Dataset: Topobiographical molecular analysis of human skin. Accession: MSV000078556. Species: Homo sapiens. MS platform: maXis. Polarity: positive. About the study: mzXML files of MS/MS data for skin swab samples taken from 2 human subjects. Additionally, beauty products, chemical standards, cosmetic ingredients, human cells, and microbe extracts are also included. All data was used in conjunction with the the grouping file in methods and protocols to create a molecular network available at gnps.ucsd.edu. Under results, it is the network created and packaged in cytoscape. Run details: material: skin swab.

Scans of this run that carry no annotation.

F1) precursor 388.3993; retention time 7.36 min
91.053/41, 133.088/36, 141.160/48, 151.098/30, 165.128/26, 177.111/26, 185.040/26, 195.122/100, 197.217/29, 273.283/38, 275.193/29, 285.280/29, 296.334/77, 306.853/27, 309.281/30, 311.239/26, 349.041/29, 376.101/29

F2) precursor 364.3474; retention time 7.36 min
107.069/11, 127.144/15, 133.086/19, 151.096/100, 158.966/12, 197.229/19, 279.883/13, 285.279/17, 293.335/12, 347.315/68, 347.358/13, 348.315/61, 349.318/8

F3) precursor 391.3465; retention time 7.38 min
107.074/9, 108.074/10, 113.133/8, 133.086/33, 134.087/10, 141.165/8, 151.096/13, 177.112/17, 178.118/13, 195.121/57, 196.129/11, 213.979/9, 251.046/14, 295.259/27, 296.267/9, 388.394/87, 389.398/100, 391.341/56

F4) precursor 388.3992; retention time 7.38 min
117.090/3, 131.006/3, 133.088/9, 141.163/4, 175.103/3, 178.981/3, 195.122/8, 209.084/3, 223.075/4, 235.117/3, 235.166/3, 251.057/3, 284.841/3, 288.270/3, 296.329/12, 368.384/6, 386.277/4, 388.393/100

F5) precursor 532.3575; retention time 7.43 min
119.088/10, 133.088/14, 141.115/8, 155.107/8, 209.150/12, 239.145/18, 241.264/9, 245.151/9, 265.248/8, 293.226/14, 337.115/9, 404.223/9, 435.368/100, 436.373/37, 437.374/11, 445.439/11, 452.395/58, 453.395/13

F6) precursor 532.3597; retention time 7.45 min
103.057/8, 133.085/9, 144.074/10, 177.115/14, 239.146/14, 257.175/10, 258.187/9, 265.247/9, 283.925/9, 309.276/27, 386.236/10, 403.232/9, 428.780/11, 435.368/100, 436.368/36, 437.379/19, 452.395/49, 453.396/14

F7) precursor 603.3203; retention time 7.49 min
123.119/7, 133.060/7, 157.076/6, 195.126/7, 199.171/7, 221.080/6, 224.098/6, 224.128/6, 237.158/9, 239.088/9, 257.815/6, 458.764/8, 483.370/8, 484.370/6, 499.362/7, 524.433/9, 550.825/6, 603.313/100

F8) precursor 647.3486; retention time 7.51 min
111.087/5, 117.090/6, 198.081/5, 218.067/5, 221.140/6, 243.122/5, 260.837/6, 284.170/6, 305.180/6, 337.106/19, 379.262/6, 415.286/6, 479.326/6, 484.346/6, 527.393/9, 528.387/11, 567.387/5, 647.343/100

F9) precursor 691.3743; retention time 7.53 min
146.092/6, 190.121/6, 231.143/6, 265.103/6, 327.209/6, 338.727/6, 365.138/14, 366.135/7, 375.196/9, 516.850/6, 557.344/6, 568.851/6, 571.415/35, 572.414/16, 573.419/7, 611.431/7, 683.455/6, 691.366/100

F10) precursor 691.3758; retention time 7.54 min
133.087/5, 195.062/4, 199.123/3, 221.136/3, 265.098/4, 283.109/3, 311.246/3, 365.137/4, 550.494/4, 570.369/3, 571.420/17, 572.424/7, 591.438/3, 592.433/4, 611.407/4, 683.458/3, 683.947/3, 691.368/100

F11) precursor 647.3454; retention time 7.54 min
133.084/8, 139.073/8, 142.939/8, 166.085/8, 202.111/9, 239.090/10, 240.086/12, 243.122/8, 288.145/8, 303.203/8, 311.225/8, 337.103/21, 524.836/12, 527.395/21, 528.396/20, 567.439/15, 568.457/12, 647.341/100

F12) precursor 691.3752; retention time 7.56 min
142.938/4, 221.138/5, 239.087/4, 283.111/4, 357.338/4, 363.781/3, 365.131/8, 366.262/3, 375.188/4, 523.351/5, 571.417/25, 572.425/13, 611.466/3, 680.982/10, 681.479/8, 683.454/4, 689.492/16, 691.367/100

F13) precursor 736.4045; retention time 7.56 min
117.094/9, 142.936/12, 265.103/10, 283.113/11, 311.316/8, 347.249/10, 365.137/12, 423.298/7, 458.304/7, 528.422/7, 571.267/8, 615.444/56, 616.449/20, 655.461/7, 655.502/8, 725.485/8, 734.438/12, 736.395/100

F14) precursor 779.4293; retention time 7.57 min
104.996/5, 192.933/5, 195.062/5, 265.103/5, 275.216/5, 285.274/5, 309.282/5, 347.254/5, 362.047/6, 519.013/5, 659.467/24, 660.477/15, 675.441/5, 677.476/5, 678.482/8, 679.483/7, 680.481/5, 779.420/100

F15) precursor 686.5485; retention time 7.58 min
177.111/16, 188.106/9, 212.241/9, 221.081/9, 227.132/10, 277.715/9, 346.251/9, 352.916/9, 365.138/9, 374.222/10, 571.416/25, 589.434/30, 590.437/12, 591.423/14, 611.466/9, 669.513/35, 670.522/12, 686.543/100

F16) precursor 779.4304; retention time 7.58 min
278.730/5, 287.164/4, 309.282/5, 366.134/6, 391.285/4, 407.098/4, 445.280/5, 494.657/4, 555.224/4, 615.447/8, 659.289/5, 659.466/14, 660.475/13, 661.472/9, 677.505/7, 678.484/12, 679.486/5, 779.419/100

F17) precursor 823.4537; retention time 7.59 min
162.135/8, 279.042/8, 283.115/7, 309.279/12, 315.173/8, 450.249/8, 584.371/9, 606.370/7, 610.268/7, 703.492/35, 704.496/12, 707.445/8, 721.502/10, 722.520/11, 723.513/19, 744.555/8, 751.373/8, 823.446/100

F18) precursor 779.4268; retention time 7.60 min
101.059/6, 139.120/5, 147.125/5, 239.084/7, 267.185/5, 309.280/7, 365.134/7, 365.973/6, 659.471/22, 660.470/11, 661.473/5, 677.472/7, 678.484/12, 679.495/5, 680.492/6, 694.061/5, 700.517/7, 779.421/100

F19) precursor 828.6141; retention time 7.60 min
95.088/6, 133.085/6, 144.093/6, 165.159/6, 184.138/6, 268.904/6, 309.278/78, 310.282/28, 394.193/6, 555.288/6, 705.496/6, 811.585/16, 812.565/8, 812.600/9, 824.448/7, 825.453/14, 826.644/6, 828.605/100

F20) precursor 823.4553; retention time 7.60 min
133.087/9, 167.104/7, 175.153/7, 239.083/14, 309.138/8, 309.276/25, 331.173/7, 427.177/8, 551.255/7, 649.428/8, 703.493/52, 704.497/20, 721.507/9, 722.514/17, 723.514/15, 737.384/10, 811.561/8, 823.447/100

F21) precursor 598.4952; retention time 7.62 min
117.090/11, 133.087/17, 141.113/9, 177.109/20, 221.138/13, 239.155/9, 265.162/12, 299.298/11, 300.189/10, 343.322/10, 353.223/10, 371.227/26, 372.238/10, 387.339/12, 581.462/93, 582.460/23, 583.465/14, 598.491/100

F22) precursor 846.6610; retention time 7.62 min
115.109/7, 117.094/6, 173.154/25, 195.115/6, 227.204/6, 231.197/17, 295.194/7, 331.221/8, 347.273/13, 465.347/6, 542.333/8, 551.409/7, 690.750/7, 765.531/7, 808.011/6, 829.645/7, 830.618/10, 846.650/100

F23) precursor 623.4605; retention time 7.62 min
117.047/7, 131.068/10, 133.086/12, 135.086/7, 143.104/7, 239.146/7, 279.195/7, 311.285/7, 328.289/8, 368.220/7, 385.803/8, 421.247/8, 519.136/7, 547.406/7, 613.451/8, 615.965/7, 620.418/9, 623.453/100

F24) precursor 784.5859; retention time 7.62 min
95.088/6, 107.082/6, 123.119/6, 125.134/5, 133.088/6, 134.085/5, 166.129/6, 240.119/6, 244.840/5, 271.174/6, 309.279/99, 310.282/15, 469.334/5, 507.281/5, 738.492/5, 767.552/13, 768.561/14, 784.578/100

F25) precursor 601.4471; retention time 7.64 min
113.057/6, 117.090/11, 133.085/29, 183.103/6, 261.114/6, 275.127/6, 300.733/6, 365.134/13, 372.137/6, 469.338/6, 480.802/6, 490.214/6, 523.380/6, 592.932/13, 593.419/7, 598.486/15, 599.490/12, 601.438/100

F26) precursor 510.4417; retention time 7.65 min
117.097/8, 133.089/26, 177.110/16, 179.127/7, 195.121/7, 221.141/10, 232.194/7, 234.015/8, 255.268/9, 283.175/24, 284.187/9, 299.290/18, 431.184/8, 441.223/7, 493.410/100, 494.413/25, 495.416/7, 510.435/21

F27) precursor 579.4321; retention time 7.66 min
113.133/5, 133.089/11, 199.128/6, 221.143/5, 286.242/6, 309.275/5, 321.152/6, 408.311/6, 441.231/11, 471.320/5, 517.882/5, 570.913/13, 571.416/8, 571.913/14, 572.936/5, 573.397/5, 577.398/7, 579.426/100

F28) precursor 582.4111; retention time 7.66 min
102.067/7, 115.072/9, 133.089/8, 155.099/16, 265.164/8, 317.174/8, 317.684/8, 441.227/16, 570.917/42, 571.419/14, 571.913/17, 571.976/8, 573.388/14, 573.900/14, 579.427/39, 579.930/100, 580.427/37, 582.404/62

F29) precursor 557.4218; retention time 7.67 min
133.086/20, 223.065/15, 225.046/27, 282.053/17, 299.066/19, 371.101/29, 372.102/19, 373.097/25, 436.778/18, 437.266/16, 548.905/100, 549.400/24, 549.910/33, 551.370/44, 551.885/26, 554.460/17, 555.411/18, 555.466/30

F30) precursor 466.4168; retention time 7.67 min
112.087/8, 117.099/10, 127.146/7, 133.087/9, 141.115/13, 197.134/8, 239.151/57, 240.149/11, 241.149/8, 277.133/8, 299.294/14, 365.159/7, 413.223/9, 449.030/8, 449.380/100, 450.385/40, 451.396/17, 466.413/11

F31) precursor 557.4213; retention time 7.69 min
133.087/6, 166.093/5, 177.114/16, 223.060/6, 295.686/5, 341.763/5, 355.070/6, 371.100/16, 372.094/5, 405.083/5, 439.234/5, 548.898/28, 549.397/24, 549.900/17, 551.380/9, 555.377/5, 555.425/6, 557.414/100

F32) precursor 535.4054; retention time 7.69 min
105.030/5, 133.087/8, 283.132/5, 305.169/5, 357.332/8, 432.225/5, 483.876/5, 493.322/5, 494.214/7, 508.284/5, 518.381/5, 526.887/49, 527.386/36, 527.891/9, 529.302/5, 529.369/17, 529.870/11, 535.401/100

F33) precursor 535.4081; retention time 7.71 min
102.073/4, 111.119/4, 124.079/4, 133.088/9, 168.108/4, 177.111/8, 297.748/4, 357.360/4, 414.764/5, 417.741/4, 526.889/35, 527.390/30, 527.893/19, 528.380/5, 528.884/7, 529.359/9, 530.366/7, 535.403/100

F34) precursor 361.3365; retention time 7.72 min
99.115/6, 105.033/19, 106.037/7, 133.085/6, 151.102/8, 163.075/100, 164.080/14

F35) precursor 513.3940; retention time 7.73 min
133.088/8, 265.171/4, 317.712/4, 337.097/5, 377.213/4, 384.735/4, 392.747/8, 393.240/6, 496.354/4, 504.874/73, 505.374/39, 505.514/4, 505.875/23, 506.374/7, 507.353/23, 507.854/13, 511.337/4, 513.387/100

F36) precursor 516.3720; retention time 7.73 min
133.086/14, 177.094/13, 177.115/31, 313.270/26, 333.188/16, 384.240/23, 504.873/78, 505.377/68, 505.876/65, 506.380/18, 507.346/67, 507.855/54, 508.354/17, 508.856/29, 513.387/100, 513.887/87, 514.388/31, 516.368/100

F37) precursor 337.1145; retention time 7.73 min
117.004/77, 119.086/77, 141.113/77, 177.092/73, 177.161/77, 227.054/100, 249.070/81, 318.308/92, 335.209/50

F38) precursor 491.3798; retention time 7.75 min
102.069/9, 133.086/11, 134.089/9, 177.113/9, 313.312/11, 362.224/10, 363.790/9, 370.743/9, 373.214/9, 472.388/8, 474.352/7, 482.861/95, 483.361/70, 483.863/29, 485.337/45, 485.837/37, 486.085/7, 491.374/100

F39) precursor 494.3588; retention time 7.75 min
133.086/31, 177.111/13, 221.137/17, 362.222/19, 371.241/12, 371.740/16, 373.213/16, 482.864/100, 483.362/86, 483.858/35, 484.858/12, 485.338/62, 485.747/17, 485.838/51, 486.336/22, 491.376/71, 491.877/53, 492.374/26

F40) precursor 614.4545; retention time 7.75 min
107.966/31, 111.068/35, 177.092/35, 177.112/38, 203.021/35, 215.121/32, 231.216/31, 317.174/35, 393.216/32, 485.147/40, 551.371/38, 569.054/32, 596.297/34, 605.924/32, 605.949/34, 607.467/32, 612.467/100, 612.509/37

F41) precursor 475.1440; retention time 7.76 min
97.097/10, 105.033/93, 109.029/10, 123.077/10, 144.074/17, 151.082/10, 166.091/11, 177.116/10, 188.103/14, 217.101/10, 231.066/100, 232.070/35, 232.136/9, 243.160/10, 283.055/10, 309.273/16, 378.233/11, 463.833/11

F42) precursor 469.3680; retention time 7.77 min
102.066/11, 109.099/9, 124.080/24, 133.086/19, 199.121/10, 221.137/12, 232.133/9, 340.208/15, 348.723/10, 351.198/20, 357.333/11, 377.216/13, 460.081/10, 460.850/88, 461.348/100, 461.849/28, 463.328/95, 463.824/30

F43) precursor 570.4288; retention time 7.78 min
102.065/6, 133.087/10, 155.097/7, 177.109/6, 239.161/6, 265.171/6, 359.720/6, 493.402/6, 531.012/6, 561.907/37, 562.404/22, 563.418/8, 564.387/9, 564.888/10, 568.059/6, 568.440/20, 568.470/11, 570.421/100

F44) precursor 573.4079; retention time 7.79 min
105.032/12, 121.102/10, 146.092/12, 195.101/11, 295.304/16, 335.241/10, 440.251/12, 561.774/10, 561.906/44, 562.409/21, 562.906/34, 564.388/23, 564.888/16, 570.419/70, 570.849/15, 570.922/59, 571.416/23, 573.400/100

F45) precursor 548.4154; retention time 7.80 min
124.080/9, 133.086/19, 164.105/10, 175.092/10, 195.126/9, 199.137/10, 398.813/10, 483.738/9, 525.280/10, 527.983/11, 539.496/14, 539.895/100, 540.396/81, 540.894/20, 541.397/11, 542.371/50, 542.876/20, 546.406/13

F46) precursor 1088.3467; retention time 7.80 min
105.034/92, 106.035/8, 109.028/9, 231.063/8, 249.048/7, 335.088/58, 336.098/28, 337.095/7, 353.101/26, 354.103/8, 375.078/7, 475.140/83, 476.140/13, 497.124/8, 579.165/100, 580.164/42, 581.178/15, 619.155/8

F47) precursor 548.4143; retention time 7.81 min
102.071/5, 133.084/6, 154.172/4, 247.232/4, 309.716/4, 357.277/5, 383.357/5, 388.443/5, 406.261/5, 486.853/5, 502.827/5, 539.898/31, 540.399/16, 540.896/7, 542.368/22, 542.876/10, 544.052/4, 548.410/100

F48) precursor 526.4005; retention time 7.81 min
133.085/12, 166.096/8, 232.139/9, 287.191/8, 392.751/13, 395.718/8, 481.249/8, 507.424/10, 517.884/69, 518.385/63, 518.888/18, 520.356/37, 521.357/12, 523.262/9, 523.362/25, 524.363/18, 524.421/20, 526.397/100

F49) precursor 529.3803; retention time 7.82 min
133.084/16, 177.114/18, 199.121/11, 221.137/14, 392.756/11, 395.228/30, 517.880/59, 518.382/60, 518.882/12, 519.384/15, 519.902/12, 520.363/31, 520.862/25, 521.352/17, 526.397/59, 526.896/83, 527.404/43, 529.374/100

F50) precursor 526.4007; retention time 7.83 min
102.068/5, 133.084/5, 177.111/4, 199.120/5, 383.351/3, 392.754/9, 393.247/4, 395.227/6, 517.883/68, 518.381/21, 518.884/11, 519.377/7, 520.362/13, 520.861/4, 523.358/5, 524.374/4, 524.422/6, 526.396/100

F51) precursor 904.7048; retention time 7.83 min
173.152/11, 175.132/6, 231.196/15, 261.126/6, 262.201/8, 289.231/6, 347.279/6, 456.803/6, 485.255/8, 505.192/5, 524.381/6, 686.227/8, 768.897/6, 847.611/6, 861.974/5, 889.680/6, 902.657/6, 904.693/100

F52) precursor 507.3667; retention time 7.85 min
133.086/26, 177.113/27, 362.222/12, 373.217/14, 383.310/12, 427.338/12, 428.344/13, 485.815/13, 495.872/75, 496.370/100, 496.871/48, 498.346/92, 498.850/38, 499.345/12, 504.381/51, 504.885/85, 505.381/26, 507.361/88

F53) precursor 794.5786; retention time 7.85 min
128.083/9, 133.090/8, 212.166/11, 365.125/10, 365.174/8, 385.128/8, 396.957/8, 445.318/9, 485.269/8, 486.247/7, 531.338/11, 611.414/11, 613.539/10, 773.593/10, 790.625/15, 791.619/26, 791.740/9, 794.573/100

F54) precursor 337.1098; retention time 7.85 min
125.092/76, 293.108/80, 298.198/80, 310.829/76, 319.302/100

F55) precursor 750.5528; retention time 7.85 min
112.036/4, 173.157/7, 221.966/4, 240.914/4, 244.178/5, 250.200/5, 270.219/4, 359.343/4, 360.252/4, 409.332/4, 463.353/4, 693.229/5, 729.562/5, 743.037/4, 746.578/9, 747.520/5, 747.584/10, 750.543/100

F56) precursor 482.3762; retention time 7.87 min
97.100/14, 125.125/12, 133.084/18, 141.112/13, 177.111/11, 340.711/11, 348.721/20, 383.311/13, 463.273/23, 465.364/11, 473.856/100, 474.358/76, 474.864/22, 475.361/12, 476.334/76, 476.837/20, 477.338/13, 480.392/22

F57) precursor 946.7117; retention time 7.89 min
116.079/4, 133.082/8, 141.066/5, 173.162/4, 205.144/4, 209.121/4, 229.078/4, 381.329/5, 397.290/5, 462.737/5, 866.434/5, 883.334/4, 929.692/6, 946.702/100

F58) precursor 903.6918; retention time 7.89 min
104.107/4, 133.087/14, 173.151/7, 175.098/5, 177.120/4, 231.198/6, 267.166/4, 289.233/4, 347.273/4, 383.358/6, 384.340/9, 407.299/4, 471.745/5, 737.600/4, 885.642/20, 886.655/8, 887.660/8, 903.679/100

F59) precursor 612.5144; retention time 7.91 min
117.096/16, 133.087/14, 177.107/13, 267.152/12, 283.172/13, 308.219/14, 337.112/13, 353.211/13, 371.225/50, 373.215/13, 395.370/14, 407.286/12, 522.429/12, 574.955/12, 576.496/12, 595.477/100, 596.470/13, 609.465/14

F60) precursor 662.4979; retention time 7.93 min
107.968/11, 118.096/11, 123.940/11, 151.094/12, 161.119/12, 173.062/11, 215.129/15, 227.135/11, 231.189/11, 244.168/11, 261.126/12, 299.727/12, 325.190/12, 337.100/43, 365.113/11, 658.536/12, 660.887/14, 662.489/100

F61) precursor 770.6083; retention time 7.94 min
117.094/6, 133.085/15, 205.147/7, 217.173/8, 259.916/7, 277.924/7, 312.222/7, 340.329/8, 365.128/7, 372.213/7, 426.872/7, 507.352/7, 529.269/23, 718.513/7, 727.006/7, 753.570/18, 754.574/12, 770.601/100

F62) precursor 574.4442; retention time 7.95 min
189.112/57, 244.118/67, 248.948/73, 252.878/67, 300.868/63, 337.111/100, 365.128/100, 440.368/70, 450.407/100, 493.335/67, 528.477/63, 539.387/63, 554.466/63, 555.398/63

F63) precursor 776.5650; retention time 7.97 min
173.153/6, 177.113/6, 184.073/8, 227.036/6, 318.283/6, 337.110/6, 371.105/6, 523.279/6, 529.286/12, 683.006/6, 695.465/6, 702.234/7, 755.556/7, 756.578/8, 771.705/7, 773.605/9, 773.683/6, 776.558/100

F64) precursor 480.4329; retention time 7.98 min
103.063/8, 111.116/7, 117.088/8, 123.085/9, 133.089/30, 141.116/21, 163.159/7, 173.161/9, 177.113/10, 229.080/8, 239.150/23, 269.283/7, 322.925/8, 357.164/8, 435.359/13, 463.401/100, 464.405/21, 480.430/9

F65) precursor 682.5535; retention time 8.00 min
115.109/5, 133.086/8, 137.131/4, 173.152/5, 177.111/7, 221.142/5, 243.173/7, 299.237/4, 337.105/10, 338.102/10, 365.137/22, 366.135/8, 415.256/4, 621.488/4, 665.522/22, 666.518/13, 667.520/4, 682.546/100

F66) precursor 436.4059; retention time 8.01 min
113.133/4, 121.029/4, 133.085/15, 141.165/9, 177.111/8, 195.122/31, 196.122/9, 251.044/4, 255.941/5, 313.313/7, 315.109/5, 371.087/6, 375.342/5, 389.890/6, 419.372/100, 420.256/5, 420.376/21, 421.385/5

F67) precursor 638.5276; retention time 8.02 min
97.105/7, 133.088/12, 163.025/9, 177.113/16, 214.160/8, 218.896/7, 221.132/7, 292.856/7, 339.326/11, 359.784/7, 365.284/7, 397.238/7, 430.928/8, 491.760/8, 537.445/7, 621.499/37, 622.502/21, 638.522/100

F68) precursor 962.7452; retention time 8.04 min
115.115/6, 145.059/6, 173.154/19, 227.201/10, 231.193/8, 249.213/6, 272.702/8, 337.093/7, 366.307/6, 566.742/5, 573.323/7, 589.263/5, 878.831/5, 879.668/5, 945.699/7, 946.710/8, 956.599/7, 962.738/100

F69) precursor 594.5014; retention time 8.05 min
133.087/20, 139.150/5, 169.945/4, 177.111/12, 179.175/5, 221.138/9, 296.317/4, 327.201/17, 328.207/9, 339.323/14, 383.352/8, 471.366/13, 515.390/5, 533.430/5, 577.468/88, 578.468/50, 579.474/8, 594.494/100

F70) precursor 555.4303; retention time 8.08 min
178.112/6, 223.072/6, 273.251/6, 297.220/6, 336.276/7, 371.114/6, 449.397/6, 471.361/6, 472.376/19, 473.361/6, 474.365/5, 479.227/5, 534.455/4, 535.448/4, 536.458/5, 537.464/5, 552.433/5, 555.423/100

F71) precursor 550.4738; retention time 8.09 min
133.085/17, 177.110/9, 195.117/7, 221.138/7, 239.149/8, 283.178/21, 295.293/6, 339.328/7, 383.345/5, 445.385/6, 467.405/8, 471.364/38, 472.372/16, 489.414/8, 533.441/100, 534.446/36, 535.449/15, 550.468/45

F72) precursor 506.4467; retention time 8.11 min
107.968/6, 109.102/7, 111.119/12, 133.087/21, 177.111/6, 207.202/6, 221.132/10, 232.202/7, 234.164/6, 239.147/13, 277.301/7, 314.799/8, 485.815/8, 489.414/100, 490.418/41, 491.418/12, 493.399/8, 506.448/14

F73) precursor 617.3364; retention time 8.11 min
137.059/5, 137.127/5, 142.939/10, 243.116/6, 252.189/8, 265.095/7, 327.194/6, 335.194/6, 347.139/5, 463.828/5, 493.394/7, 494.453/5, 497.379/10, 498.376/8, 513.370/5, 514.376/5, 572.936/6, 617.331/100

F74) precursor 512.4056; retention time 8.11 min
177.111/46, 209.222/33, 217.862/44, 217.958/39, 231.059/42, 259.971/40, 268.252/33, 283.173/35, 328.256/40, 349.213/46, 369.824/47, 371.240/40, 411.696/35, 450.788/25, 493.406/100, 494.411/33, 510.388/28, 510.440/30
